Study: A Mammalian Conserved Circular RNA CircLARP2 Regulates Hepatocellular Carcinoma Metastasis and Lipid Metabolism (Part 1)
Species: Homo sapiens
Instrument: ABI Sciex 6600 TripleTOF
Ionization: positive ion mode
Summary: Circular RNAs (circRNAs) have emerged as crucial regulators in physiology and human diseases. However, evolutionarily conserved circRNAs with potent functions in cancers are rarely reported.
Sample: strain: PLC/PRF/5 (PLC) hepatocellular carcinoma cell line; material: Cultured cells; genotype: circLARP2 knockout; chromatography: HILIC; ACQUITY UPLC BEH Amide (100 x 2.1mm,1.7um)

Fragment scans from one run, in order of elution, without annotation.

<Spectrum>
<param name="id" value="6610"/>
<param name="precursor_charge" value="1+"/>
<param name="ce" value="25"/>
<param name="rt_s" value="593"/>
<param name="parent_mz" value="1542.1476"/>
<MZ>86.097 184.073 758.567 784.583 1542.145</MZ>
<rel_int>35 999 114 113 38</rel_int>
</Spectrum>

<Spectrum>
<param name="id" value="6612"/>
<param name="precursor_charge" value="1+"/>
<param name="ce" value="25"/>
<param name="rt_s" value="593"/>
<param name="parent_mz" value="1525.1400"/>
<MZ>86.097 184.073 185.076 758.568 759.571</MZ>
<rel_int>34 999 65 40 40</rel_int>
</Spectrum>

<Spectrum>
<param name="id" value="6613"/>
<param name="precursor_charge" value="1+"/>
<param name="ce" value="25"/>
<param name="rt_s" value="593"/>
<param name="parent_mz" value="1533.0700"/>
<MZ>86.097 95.086 184.073 185.076 186.077 203.179 339.289 340.292 625.517 626.521 766.559 767.561 785.587 786.591</MZ>
<rel_int>39 31 999 126 36 38 292 94 809 727 35 34 31 32</rel_int>
</Spectrum>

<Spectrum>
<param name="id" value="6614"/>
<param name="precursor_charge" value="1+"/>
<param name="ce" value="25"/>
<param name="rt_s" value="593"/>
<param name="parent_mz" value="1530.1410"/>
<MZ>86.097 184.073 746.568 784.583 1530.143</MZ>
<rel_int>38 999 98 99 31</rel_int>
</Spectrum>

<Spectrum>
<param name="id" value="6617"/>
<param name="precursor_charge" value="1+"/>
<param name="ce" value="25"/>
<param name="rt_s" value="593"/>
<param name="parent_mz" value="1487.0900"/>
<MZ>86.097 184.073 185.076 720.552 721.556 767.576</MZ>
<rel_int>31 999 69 84 77 32</rel_int>
</Spectrum>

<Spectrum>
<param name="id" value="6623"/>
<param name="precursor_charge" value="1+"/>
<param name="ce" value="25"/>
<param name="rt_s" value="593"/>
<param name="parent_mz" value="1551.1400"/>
<MZ>86.097 184.073 185.076 784.584 785.587</MZ>
<rel_int>39 999 64 34 34</rel_int>
</Spectrum>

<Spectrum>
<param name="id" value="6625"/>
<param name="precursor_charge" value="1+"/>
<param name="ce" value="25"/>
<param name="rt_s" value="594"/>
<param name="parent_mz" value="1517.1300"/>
<MZ>86.097 184.073 185.076 758.567 759.571 785.586 1517.131</MZ>
<rel_int>36 999 72 66 67 31 40</rel_int>
</Spectrum>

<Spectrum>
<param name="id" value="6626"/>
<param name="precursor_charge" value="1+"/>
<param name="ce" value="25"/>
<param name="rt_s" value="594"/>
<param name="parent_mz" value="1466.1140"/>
<MZ>86.097 184.073 720.552 746.568 1466.115</MZ>
<rel_int>31 999 113 114 49</rel_int>
</Spectrum>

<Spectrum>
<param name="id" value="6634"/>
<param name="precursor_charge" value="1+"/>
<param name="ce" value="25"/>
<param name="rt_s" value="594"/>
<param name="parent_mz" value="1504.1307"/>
<MZ>86.097 184.073 720.553 746.568 758.568 784.583 1504.128</MZ>
<rel_int>39 999 31 79 75 31 34</rel_int>
</Spectrum>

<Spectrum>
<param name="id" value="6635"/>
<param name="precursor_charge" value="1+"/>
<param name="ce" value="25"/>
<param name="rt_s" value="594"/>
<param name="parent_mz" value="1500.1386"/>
<MZ>86.097 184.073 716.558 784.583</MZ>
<rel_int>35 999 94 104</rel_int>
</Spectrum>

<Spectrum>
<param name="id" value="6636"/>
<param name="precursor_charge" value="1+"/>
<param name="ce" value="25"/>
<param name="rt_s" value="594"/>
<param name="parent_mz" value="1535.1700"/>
<MZ>86.097 184.073 185.076 716.558 717.561 818.604 819.607</MZ>
<rel_int>42 999 73 37 33 65 76</rel_int>
</Spectrum>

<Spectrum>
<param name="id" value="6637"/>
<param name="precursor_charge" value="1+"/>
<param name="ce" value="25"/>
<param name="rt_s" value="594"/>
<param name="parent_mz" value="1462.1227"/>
<MZ>86.097 184.073 716.557 746.568 1462.118</MZ>
<rel_int>32 999 114 123 35</rel_int>
</Spectrum>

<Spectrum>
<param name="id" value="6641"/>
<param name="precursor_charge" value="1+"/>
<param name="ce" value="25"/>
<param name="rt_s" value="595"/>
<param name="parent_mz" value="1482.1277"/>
<MZ>86.097 184.073 575.502 625.518 716.557 766.572</MZ>
<rel_int>32 999 82 80 114 90</rel_int>
</Spectrum>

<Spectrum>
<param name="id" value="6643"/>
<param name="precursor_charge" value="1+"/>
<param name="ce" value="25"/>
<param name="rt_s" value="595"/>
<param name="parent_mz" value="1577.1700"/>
<MZ>86.097 184.073 185.076 793.592 819.608</MZ>
<rel_int>40 999 64 32 33</rel_int>
</Spectrum>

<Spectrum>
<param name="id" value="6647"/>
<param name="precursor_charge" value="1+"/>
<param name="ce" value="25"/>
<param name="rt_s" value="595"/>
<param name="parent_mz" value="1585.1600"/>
<MZ>86.097 184.073 185.076 766.573 767.576 818.604 819.607</MZ>
<rel_int>38 999 61 32 32 67 74</rel_int>
</Spectrum>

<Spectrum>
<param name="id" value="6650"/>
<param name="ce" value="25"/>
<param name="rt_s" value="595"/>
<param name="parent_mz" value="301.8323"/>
<MZ>240.230 256.262 267.194 286.857 301.833</MZ>
<rel_int>738 656 999 650 962</rel_int>
</Spectrum>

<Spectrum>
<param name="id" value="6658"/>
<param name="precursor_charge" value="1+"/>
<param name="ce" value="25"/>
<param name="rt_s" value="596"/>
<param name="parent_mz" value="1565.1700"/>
<MZ>86.097 184.073 185.076 746.568 747.572 818.604 819.607</MZ>
<rel_int>39 999 63 43 36 70 79</rel_int>
</Spectrum>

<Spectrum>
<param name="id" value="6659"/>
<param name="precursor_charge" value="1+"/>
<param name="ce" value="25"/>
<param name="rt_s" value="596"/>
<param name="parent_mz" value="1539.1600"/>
<MZ>86.097 184.073 185.076 746.568 747.572 792.589 793.592</MZ>
<rel_int>38 999 65 46 43 55 60</rel_int>
</Spectrum>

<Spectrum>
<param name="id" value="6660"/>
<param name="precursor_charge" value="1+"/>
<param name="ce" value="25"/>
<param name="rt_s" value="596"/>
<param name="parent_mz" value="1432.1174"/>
<MZ>86.097 184.073 716.557</MZ>
<rel_int>32 999 234</rel_int>
</Spectrum>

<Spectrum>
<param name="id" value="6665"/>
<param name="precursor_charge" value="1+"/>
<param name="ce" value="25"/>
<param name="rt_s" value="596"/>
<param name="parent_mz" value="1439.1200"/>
<MZ>86.097 184.073 185.076 692.557 693.561 746.568 747.571 1439.120</MZ>
<rel_int>32 999 72 87 75 43 48 43</rel_int>
</Spectrum>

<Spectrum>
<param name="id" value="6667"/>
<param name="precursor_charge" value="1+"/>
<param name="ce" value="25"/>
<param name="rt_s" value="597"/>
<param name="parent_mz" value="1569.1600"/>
<MZ>86.097 184.073 185.076 784.583 785.586 1569.164</MZ>
<rel_int>38 999 65 113 116 34</rel_int>
</Spectrum>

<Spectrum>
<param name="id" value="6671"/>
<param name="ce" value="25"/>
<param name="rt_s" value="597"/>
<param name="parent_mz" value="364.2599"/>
<MZ>266.283 364.260</MZ>
<rel_int>813 999</rel_int>
</Spectrum>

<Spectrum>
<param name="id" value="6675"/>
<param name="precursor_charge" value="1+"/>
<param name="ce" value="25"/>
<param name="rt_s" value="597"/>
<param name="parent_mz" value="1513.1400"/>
<MZ>86.097 184.073 185.076 746.568 747.572 766.573 767.576</MZ>
<rel_int>40 999 65 57 53 49 52</rel_int>
</Spectrum>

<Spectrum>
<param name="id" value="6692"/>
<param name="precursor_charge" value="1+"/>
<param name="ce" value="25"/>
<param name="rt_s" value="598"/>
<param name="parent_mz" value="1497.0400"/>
<MZ>81.070 93.070 95.086 184.073 185.077 266.284 279.268 364.260 365.264 385.273 386.276 607.508 608.511 748.557</MZ>
<rel_int>50 52 49 449 73 45 70 430 114 999 404 66 57 43</rel_int>
</Spectrum>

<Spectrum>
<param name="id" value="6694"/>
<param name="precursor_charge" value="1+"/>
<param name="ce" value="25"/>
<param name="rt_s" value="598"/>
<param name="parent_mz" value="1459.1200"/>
<MZ>86.097 184.073 185.076 692.557 693.561 766.573 767.576 1459.127</MZ>
<rel_int>33 999 65 70 60 33 41 31</rel_int>
</Spectrum>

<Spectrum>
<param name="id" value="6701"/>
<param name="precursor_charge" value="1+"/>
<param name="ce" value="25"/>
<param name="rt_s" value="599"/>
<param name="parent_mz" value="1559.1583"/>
<MZ>86.097 184.073 185.076 766.572 767.576 792.588 793.592</MZ>
<rel_int>34 999 80 39 39 43 47</rel_int>
</Spectrum>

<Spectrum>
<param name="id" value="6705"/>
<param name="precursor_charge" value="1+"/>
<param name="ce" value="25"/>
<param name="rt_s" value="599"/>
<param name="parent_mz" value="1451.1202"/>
<MZ>86.097 184.073 185.076 692.557 693.560 759.571 1451.121</MZ>
<rel_int>31 999 71 60 55 33 38</rel_int>
</Spectrum>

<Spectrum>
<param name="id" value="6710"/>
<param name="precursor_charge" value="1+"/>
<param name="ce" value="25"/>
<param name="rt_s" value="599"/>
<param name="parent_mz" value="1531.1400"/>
<MZ>86.097 184.073 185.076 746.568 747.571 784.583 785.587 1531.147</MZ>
<rel_int>36 999 65 68 62 67 70 43</rel_int>
</Spectrum>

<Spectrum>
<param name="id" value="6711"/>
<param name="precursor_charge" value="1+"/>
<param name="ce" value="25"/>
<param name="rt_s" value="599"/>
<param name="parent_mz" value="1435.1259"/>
<MZ>184.073 185.076 692.558 717.561 718.570 719.575 1435.126</MZ>
<rel_int>999 81 31 32 54 48 37</rel_int>
</Spectrum>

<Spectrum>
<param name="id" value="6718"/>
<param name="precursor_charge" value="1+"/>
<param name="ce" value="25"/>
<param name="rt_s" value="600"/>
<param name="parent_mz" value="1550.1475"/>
<MZ>86.097 184.073 766.572 784.583 792.588</MZ>
<rel_int>37 999 55 57 31</rel_int>
</Spectrum>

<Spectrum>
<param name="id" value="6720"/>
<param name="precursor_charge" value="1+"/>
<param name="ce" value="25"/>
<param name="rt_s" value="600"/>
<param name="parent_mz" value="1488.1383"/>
<MZ>86.097 184.073 716.558 742.573 746.568 772.584 1488.134</MZ>
<rel_int>34 999 40 66 72 43 32</rel_int>
</Spectrum>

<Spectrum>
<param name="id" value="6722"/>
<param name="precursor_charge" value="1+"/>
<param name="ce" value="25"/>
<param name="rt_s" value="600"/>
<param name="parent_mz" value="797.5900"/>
<MZ>86.097 184.073 185.076 797.590</MZ>
<rel_int>36 999 137 57</rel_int>
</Spectrum>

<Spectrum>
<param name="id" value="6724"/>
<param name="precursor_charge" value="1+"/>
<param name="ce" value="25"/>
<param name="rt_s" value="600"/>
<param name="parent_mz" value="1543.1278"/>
<MZ>86.097 184.073 185.076 784.583 785.586</MZ>
<rel_int>38 999 91 30 30</rel_int>
</Spectrum>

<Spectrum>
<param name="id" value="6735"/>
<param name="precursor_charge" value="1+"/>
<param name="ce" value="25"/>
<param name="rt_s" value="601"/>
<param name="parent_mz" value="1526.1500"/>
<MZ>86.097 184.073 385.273 637.517 716.558 784.583 810.599 1526.147</MZ>
<rel_int>36 999 53 66 43 34 50 30</rel_int>
</Spectrum>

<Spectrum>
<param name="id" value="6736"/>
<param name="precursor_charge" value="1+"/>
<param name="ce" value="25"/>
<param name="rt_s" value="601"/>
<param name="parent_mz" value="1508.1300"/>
<MZ>86.097 184.073 716.557 792.588</MZ>
<rel_int>34 999 75 89</rel_int>
</Spectrum>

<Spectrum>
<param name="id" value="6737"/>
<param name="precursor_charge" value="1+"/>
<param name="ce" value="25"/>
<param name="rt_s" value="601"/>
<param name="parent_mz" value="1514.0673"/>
<MZ>86.097 184.073 185.076 385.273 625.518 747.571 766.572 767.576 768.579 772.584</MZ>
<rel_int>35 999 63 33 52 31 59 31 31 32</rel_int>
</Spectrum>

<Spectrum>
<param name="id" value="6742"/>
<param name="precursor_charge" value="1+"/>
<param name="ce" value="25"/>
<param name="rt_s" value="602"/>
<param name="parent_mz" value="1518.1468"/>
<MZ>86.097 184.073 746.568 772.583 1518.143</MZ>
<rel_int>33 999 125 119 41</rel_int>
</Spectrum>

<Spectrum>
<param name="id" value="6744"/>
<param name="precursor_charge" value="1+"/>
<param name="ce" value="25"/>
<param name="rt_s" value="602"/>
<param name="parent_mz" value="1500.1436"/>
<MZ>86.097 184.073 385.273 386.276 716.558 784.583 1500.133</MZ>
<rel_int>32 999 37 50 87 99 37</rel_int>
</Spectrum>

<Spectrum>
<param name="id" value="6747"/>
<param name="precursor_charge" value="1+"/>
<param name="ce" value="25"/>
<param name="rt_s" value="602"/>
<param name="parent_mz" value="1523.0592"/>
<MZ>81.070 91.055 93.070 95.086 184.073 185.077 364.260 365.264 385.273 386.276 390.276 391.279 633.523 634.526</MZ>
<rel_int>49 40 49 50 443 69 199 54 999 387 215 70 37 36</rel_int>
</Spectrum>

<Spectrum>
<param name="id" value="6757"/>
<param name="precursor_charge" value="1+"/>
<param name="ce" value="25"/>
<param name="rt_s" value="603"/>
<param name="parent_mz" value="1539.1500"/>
<MZ>86.097 184.073 185.076 746.568 747.571 792.588 793.592 1539.153</MZ>
<rel_int>39 999 64 50 43 45 49 31</rel_int>
</Spectrum>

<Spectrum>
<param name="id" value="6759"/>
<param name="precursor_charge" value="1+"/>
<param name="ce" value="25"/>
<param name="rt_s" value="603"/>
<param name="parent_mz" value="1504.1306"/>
<MZ>86.097 184.073 185.076 746.568 758.567 1504.134</MZ>
<rel_int>36 999 33 75 74 36</rel_int>
</Spectrum>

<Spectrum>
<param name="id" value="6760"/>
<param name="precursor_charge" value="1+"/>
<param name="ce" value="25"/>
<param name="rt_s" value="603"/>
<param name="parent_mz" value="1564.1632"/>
<MZ>86.097 184.073 772.583 792.588</MZ>
<rel_int>40 999 79 81</rel_int>
</Spectrum>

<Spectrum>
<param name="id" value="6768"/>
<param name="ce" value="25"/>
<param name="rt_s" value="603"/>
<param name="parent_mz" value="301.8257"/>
<MZ>239.198 267.160 267.194 284.295</MZ>
<rel_int>848 458 999 924</rel_int>
</Spectrum>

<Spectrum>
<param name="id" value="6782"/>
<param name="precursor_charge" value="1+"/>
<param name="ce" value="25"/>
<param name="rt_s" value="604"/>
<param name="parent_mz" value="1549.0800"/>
<MZ>81.070 93.070 95.086 184.073 185.077 385.273 386.276 390.276 391.279 633.523 634.526 773.588 774.584 775.567</MZ>
<rel_int>56 53 55 826 129 999 376 400 118 71 61 58 71 48</rel_int>
</Spectrum>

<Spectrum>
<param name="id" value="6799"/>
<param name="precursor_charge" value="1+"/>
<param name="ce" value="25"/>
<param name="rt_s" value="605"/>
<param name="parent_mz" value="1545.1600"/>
<MZ>86.097 184.073 185.076 772.583 773.586 1545.162</MZ>
<rel_int>36 999 64 119 119 36</rel_int>
</Spectrum>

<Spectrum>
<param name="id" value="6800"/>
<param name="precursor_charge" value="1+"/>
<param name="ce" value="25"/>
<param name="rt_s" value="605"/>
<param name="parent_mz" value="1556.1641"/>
<MZ>86.097 184.073 772.583 784.583 1556.160</MZ>
<rel_int>38 999 93 93 36</rel_int>
</Spectrum>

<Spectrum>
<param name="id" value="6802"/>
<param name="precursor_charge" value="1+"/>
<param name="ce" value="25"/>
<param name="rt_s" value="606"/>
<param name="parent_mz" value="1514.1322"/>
<MZ>86.097 184.073 742.573 768.588 772.583</MZ>
<rel_int>36 999 53 31 87</rel_int>
</Spectrum>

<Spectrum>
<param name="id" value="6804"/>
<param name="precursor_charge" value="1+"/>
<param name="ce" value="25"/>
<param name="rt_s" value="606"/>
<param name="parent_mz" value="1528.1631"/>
<MZ>86.097 184.073 718.573 810.599</MZ>
<rel_int>38 999 107 61</rel_int>
</Spectrum>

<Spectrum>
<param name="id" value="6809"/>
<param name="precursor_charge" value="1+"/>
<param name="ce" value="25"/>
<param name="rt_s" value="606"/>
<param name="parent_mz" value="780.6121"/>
<MZ>86.097 184.073 639.526 780.610</MZ>
<rel_int>38 999 33 57</rel_int>
</Spectrum>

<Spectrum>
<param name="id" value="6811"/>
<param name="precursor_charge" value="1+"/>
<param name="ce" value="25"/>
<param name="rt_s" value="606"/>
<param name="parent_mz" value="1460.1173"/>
<MZ>86.097 184.073 718.572 742.572</MZ>
<rel_int>35 999 116 51</rel_int>
</Spectrum>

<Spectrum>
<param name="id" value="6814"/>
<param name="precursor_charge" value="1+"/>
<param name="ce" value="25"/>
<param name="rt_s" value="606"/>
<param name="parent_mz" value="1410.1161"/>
<MZ>184.073 692.557 718.572 1410.121</MZ>
<rel_int>999 114 120 52</rel_int>
</Spectrum>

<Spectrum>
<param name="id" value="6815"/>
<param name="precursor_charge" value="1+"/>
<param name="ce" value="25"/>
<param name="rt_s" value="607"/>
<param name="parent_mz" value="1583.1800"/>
<MZ>86.097 184.073 185.076 772.583 773.586 810.599 811.602</MZ>
<rel_int>39 999 63 54 51 53 56</rel_int>
</Spectrum>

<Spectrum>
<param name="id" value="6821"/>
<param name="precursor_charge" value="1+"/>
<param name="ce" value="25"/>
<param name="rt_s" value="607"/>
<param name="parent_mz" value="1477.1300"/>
<MZ>86.097 184.073 185.076 718.573 719.577 758.568 759.571 1477.137</MZ>
<rel_int>34 999 69 61 56 31 33 40</rel_int>
</Spectrum>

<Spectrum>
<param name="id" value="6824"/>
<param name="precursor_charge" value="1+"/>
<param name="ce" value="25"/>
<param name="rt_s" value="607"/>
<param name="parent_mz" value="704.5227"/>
<MZ>86.097 184.073</MZ>
<rel_int>31 999</rel_int>
</Spectrum>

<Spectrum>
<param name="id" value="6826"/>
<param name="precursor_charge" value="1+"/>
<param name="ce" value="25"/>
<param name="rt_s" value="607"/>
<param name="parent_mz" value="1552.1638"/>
<MZ>86.097 184.073 768.588 784.583</MZ>
<rel_int>40 999 87 48</rel_int>
</Spectrum>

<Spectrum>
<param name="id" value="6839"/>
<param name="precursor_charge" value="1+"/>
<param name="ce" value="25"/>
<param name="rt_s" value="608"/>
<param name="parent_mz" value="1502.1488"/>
<MZ>86.097 184.073 718.573 784.583 1502.149</MZ>
<rel_int>34 999 132 76 41</rel_int>
</Spectrum>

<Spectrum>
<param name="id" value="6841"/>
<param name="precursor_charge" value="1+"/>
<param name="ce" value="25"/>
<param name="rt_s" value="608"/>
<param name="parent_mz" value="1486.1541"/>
<MZ>86.097 184.073 718.573 768.588 1486.153</MZ>
<rel_int>33 999 102 103 31</rel_int>
</Spectrum>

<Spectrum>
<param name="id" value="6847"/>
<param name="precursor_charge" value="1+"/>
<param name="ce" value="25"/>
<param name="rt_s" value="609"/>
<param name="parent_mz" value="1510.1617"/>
<MZ>86.097 184.073 718.573 742.573 768.588</MZ>
<rel_int>38 999 44 34 67</rel_int>
</Spectrum>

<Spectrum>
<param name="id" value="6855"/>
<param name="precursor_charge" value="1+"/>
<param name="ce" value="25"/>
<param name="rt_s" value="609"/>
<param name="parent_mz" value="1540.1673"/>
<MZ>86.097 184.073 768.588 772.583 1540.166</MZ>
<rel_int>36 999 115 64 34</rel_int>
</Spectrum>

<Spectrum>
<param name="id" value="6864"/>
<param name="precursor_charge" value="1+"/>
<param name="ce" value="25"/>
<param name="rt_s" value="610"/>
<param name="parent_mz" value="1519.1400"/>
<MZ>86.097 184.073 185.076 746.571 747.573 772.584 773.587 1519.153</MZ>
<rel_int>38 999 86 49 45 45 50 39</rel_int>
</Spectrum>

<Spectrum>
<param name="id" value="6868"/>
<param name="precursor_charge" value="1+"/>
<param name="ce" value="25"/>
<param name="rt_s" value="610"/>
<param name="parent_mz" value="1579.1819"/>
<MZ>86.097 184.073 185.076 768.588 769.592 811.602</MZ>
<rel_int>39 999 64 50 51 30</rel_int>
</Spectrum>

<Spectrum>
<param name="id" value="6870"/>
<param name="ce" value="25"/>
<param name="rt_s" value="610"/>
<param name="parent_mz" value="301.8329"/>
<MZ>204.130 214.062 218.995 249.184 267.194 284.294 301.831</MZ>
<rel_int>412 295 284 447 831 999 492</rel_int>
</Spectrum>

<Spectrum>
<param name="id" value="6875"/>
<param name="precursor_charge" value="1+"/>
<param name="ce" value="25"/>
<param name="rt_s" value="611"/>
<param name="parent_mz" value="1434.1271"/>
<MZ>184.073 716.557 718.572 1434.122</MZ>
<rel_int>999 80 153 37</rel_int>
</Spectrum>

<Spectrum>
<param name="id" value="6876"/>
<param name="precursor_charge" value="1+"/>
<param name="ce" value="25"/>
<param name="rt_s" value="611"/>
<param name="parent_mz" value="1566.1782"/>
<MZ>86.097 184.073 772.584 794.604</MZ>
<rel_int>39 999 60 112</rel_int>
</Spectrum>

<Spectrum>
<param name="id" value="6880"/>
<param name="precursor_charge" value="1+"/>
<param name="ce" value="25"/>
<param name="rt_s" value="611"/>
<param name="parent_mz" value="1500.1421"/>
<MZ>86.097 184.073 185.076 768.588 1500.142</MZ>
<rel_int>37 999 39 35 39</rel_int>
</Spectrum>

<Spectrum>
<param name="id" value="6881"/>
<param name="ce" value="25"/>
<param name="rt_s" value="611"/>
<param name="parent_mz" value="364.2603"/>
<MZ>266.284 364.260</MZ>
<rel_int>801 999</rel_int>
</Spectrum>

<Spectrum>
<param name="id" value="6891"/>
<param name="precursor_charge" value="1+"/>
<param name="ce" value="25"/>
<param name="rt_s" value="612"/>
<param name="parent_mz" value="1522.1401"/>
<MZ>86.097 184.073 718.572 804.588</MZ>
<rel_int>38 999 97 59</rel_int>
</Spectrum>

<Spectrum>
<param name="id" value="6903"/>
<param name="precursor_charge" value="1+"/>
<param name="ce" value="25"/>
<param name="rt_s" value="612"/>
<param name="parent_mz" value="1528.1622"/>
<MZ>86.097 184.073 718.573 794.604 810.599 1528.163</MZ>
<rel_int>35 999 65 30 38 31</rel_int>
</Spectrum>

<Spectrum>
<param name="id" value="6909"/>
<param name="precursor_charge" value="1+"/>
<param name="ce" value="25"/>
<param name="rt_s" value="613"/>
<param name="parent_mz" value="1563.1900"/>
<MZ>86.097 184.073 185.076 768.589 769.591 794.604 795.607</MZ>
<rel_int>36 999 64 61 60 62 64</rel_int>
</Spectrum>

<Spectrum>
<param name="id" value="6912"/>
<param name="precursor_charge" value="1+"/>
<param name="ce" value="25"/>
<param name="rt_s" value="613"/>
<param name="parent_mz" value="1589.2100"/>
<MZ>86.097 184.073 185.076 794.604 795.607</MZ>
<rel_int>40 999 63 98 97</rel_int>
</Spectrum>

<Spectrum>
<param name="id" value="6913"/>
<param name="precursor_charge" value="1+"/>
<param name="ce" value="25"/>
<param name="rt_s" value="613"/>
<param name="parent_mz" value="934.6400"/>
<MZ>81.070 93.070 95.086 109.101 205.195 271.241 341.304 629.548</MZ>
<rel_int>38 32 49 30 41 35 496 999</rel_int>
</Spectrum>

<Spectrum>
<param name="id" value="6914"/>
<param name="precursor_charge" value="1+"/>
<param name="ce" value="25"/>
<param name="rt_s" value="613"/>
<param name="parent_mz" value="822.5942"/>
<MZ>86.097 184.073 185.076 186.077</MZ>
<rel_int>39 999 138 50</rel_int>
</Spectrum>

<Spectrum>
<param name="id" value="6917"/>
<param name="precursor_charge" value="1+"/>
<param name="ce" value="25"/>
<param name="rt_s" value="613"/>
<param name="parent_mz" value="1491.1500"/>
<MZ>86.097 184.073 185.076 718.573 719.576 772.584 773.586 1491.154</MZ>
<rel_int>34 999 74 66 62 36 37 40</rel_int>
</Spectrum>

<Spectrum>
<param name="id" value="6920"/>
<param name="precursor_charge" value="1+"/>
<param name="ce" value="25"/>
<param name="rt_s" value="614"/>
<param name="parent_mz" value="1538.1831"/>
<MZ>86.097 184.073 185.076 744.588 794.604 1538.182</MZ>
<rel_int>36 999 34 59 66 30</rel_int>
</Spectrum>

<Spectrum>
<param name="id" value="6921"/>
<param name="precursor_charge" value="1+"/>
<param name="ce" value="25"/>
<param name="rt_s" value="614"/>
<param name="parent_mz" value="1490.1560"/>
<MZ>86.097 184.073 718.573 772.584 1490.151</MZ>
<rel_int>34 999 98 55 33</rel_int>
</Spectrum>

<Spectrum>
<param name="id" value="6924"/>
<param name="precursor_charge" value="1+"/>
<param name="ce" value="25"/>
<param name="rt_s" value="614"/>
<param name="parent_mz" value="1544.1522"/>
<MZ>86.097 184.073 185.076 772.584 1544.167</MZ>
<rel_int>37 999 45 99 34</rel_int>
</Spectrum>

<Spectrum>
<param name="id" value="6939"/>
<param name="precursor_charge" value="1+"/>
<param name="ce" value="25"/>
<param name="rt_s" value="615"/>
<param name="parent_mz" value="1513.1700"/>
<MZ>86.097 184.073 185.076 718.573 719.577 794.604 795.607</MZ>
<rel_int>36 999 68 51 44 43 49</rel_int>
</Spectrum>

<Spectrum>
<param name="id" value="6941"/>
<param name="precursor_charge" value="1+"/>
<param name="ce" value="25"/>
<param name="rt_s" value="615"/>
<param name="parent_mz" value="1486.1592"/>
<MZ>86.097 184.073 718.573 768.589</MZ>
<rel_int>32 999 98 79</rel_int>
</Spectrum>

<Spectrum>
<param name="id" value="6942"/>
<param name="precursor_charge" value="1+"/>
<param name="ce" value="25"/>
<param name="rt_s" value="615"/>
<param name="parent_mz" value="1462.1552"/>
<MZ>86.097 184.073 718.573 744.588 1462.153</MZ>
<rel_int>31 999 105 100 43</rel_int>
</Spectrum>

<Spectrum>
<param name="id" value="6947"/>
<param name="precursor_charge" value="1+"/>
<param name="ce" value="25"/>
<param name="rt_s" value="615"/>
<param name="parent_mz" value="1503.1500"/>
<MZ>86.097 184.073 185.076 718.573 719.576 785.586 1503.153</MZ>
<rel_int>34 999 66 60 55 33 35</rel_int>
</Spectrum>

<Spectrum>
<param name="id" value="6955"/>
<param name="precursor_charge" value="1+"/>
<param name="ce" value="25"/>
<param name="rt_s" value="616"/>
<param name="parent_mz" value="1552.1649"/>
<MZ>86.097 184.073 718.573 834.599</MZ>
<rel_int>36 999 92 55</rel_int>
</Spectrum>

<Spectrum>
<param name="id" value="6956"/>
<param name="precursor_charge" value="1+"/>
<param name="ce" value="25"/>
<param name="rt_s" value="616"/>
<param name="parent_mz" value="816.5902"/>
<MZ>83.086 85.101 86.097 97.101 146.981 184.073 611.538 631.556 633.520 757.512 816.586</MZ>
<rel_int>43 35 205 45 255 999 116 82 371 790 399</rel_int>
</Spectrum>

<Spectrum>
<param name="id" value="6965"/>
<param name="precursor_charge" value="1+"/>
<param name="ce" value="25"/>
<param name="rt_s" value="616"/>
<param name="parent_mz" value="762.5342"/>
<MZ>86.097 184.073 185.076 186.077 385.273 577.517</MZ>
<rel_int>33 999 110 45 43 48</rel_int>
</Spectrum>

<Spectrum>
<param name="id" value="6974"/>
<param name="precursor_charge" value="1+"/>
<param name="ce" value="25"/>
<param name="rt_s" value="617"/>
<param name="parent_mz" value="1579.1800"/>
<MZ>86.097 184.073 185.076 794.604 795.607</MZ>
<rel_int>38 999 66 31 34</rel_int>
</Spectrum>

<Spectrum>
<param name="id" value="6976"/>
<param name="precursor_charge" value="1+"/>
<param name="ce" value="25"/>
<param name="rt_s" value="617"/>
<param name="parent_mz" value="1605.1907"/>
<MZ>86.097 184.073 185.076</MZ>
<rel_int>39 999 76</rel_int>
</Spectrum>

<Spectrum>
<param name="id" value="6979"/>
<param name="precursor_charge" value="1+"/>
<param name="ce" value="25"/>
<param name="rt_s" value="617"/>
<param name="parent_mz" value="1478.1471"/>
<MZ>86.097 184.073 718.573 744.588 760.583 1478.147</MZ>
<rel_int>32 999 86 32 48 41</rel_int>
</Spectrum>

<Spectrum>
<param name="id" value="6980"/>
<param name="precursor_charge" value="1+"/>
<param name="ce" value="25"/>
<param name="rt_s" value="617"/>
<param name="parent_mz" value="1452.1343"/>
<MZ>86.097 184.073 718.573 734.567 1452.135</MZ>
<rel_int>30 999 130 69 49</rel_int>
</Spectrum>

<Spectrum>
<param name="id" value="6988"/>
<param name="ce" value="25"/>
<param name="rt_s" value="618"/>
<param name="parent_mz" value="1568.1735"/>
<MZ>86.097 184.073 185.076 784.583</MZ>
<rel_int>38 999 32 124</rel_int>
</Spectrum>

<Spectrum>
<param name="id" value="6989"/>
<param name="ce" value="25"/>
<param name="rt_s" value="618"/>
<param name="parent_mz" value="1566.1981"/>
<MZ>86.097 184.073 185.076 794.603</MZ>
<rel_int>37 999 37 53</rel_int>
</Spectrum>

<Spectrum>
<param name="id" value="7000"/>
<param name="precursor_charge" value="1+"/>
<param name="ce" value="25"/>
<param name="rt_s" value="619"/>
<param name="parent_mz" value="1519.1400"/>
<MZ>86.097 184.073 185.076 794.600 795.604 1519.156</MZ>
<rel_int>34 999 94 33 38 32</rel_int>
</Spectrum>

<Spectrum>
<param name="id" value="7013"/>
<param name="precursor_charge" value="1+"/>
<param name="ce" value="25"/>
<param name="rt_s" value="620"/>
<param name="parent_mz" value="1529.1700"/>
<MZ>86.097 184.073 185.076 718.573 744.589 745.592 1529.168</MZ>
<rel_int>34 999 65 31 45 44 36</rel_int>
</Spectrum>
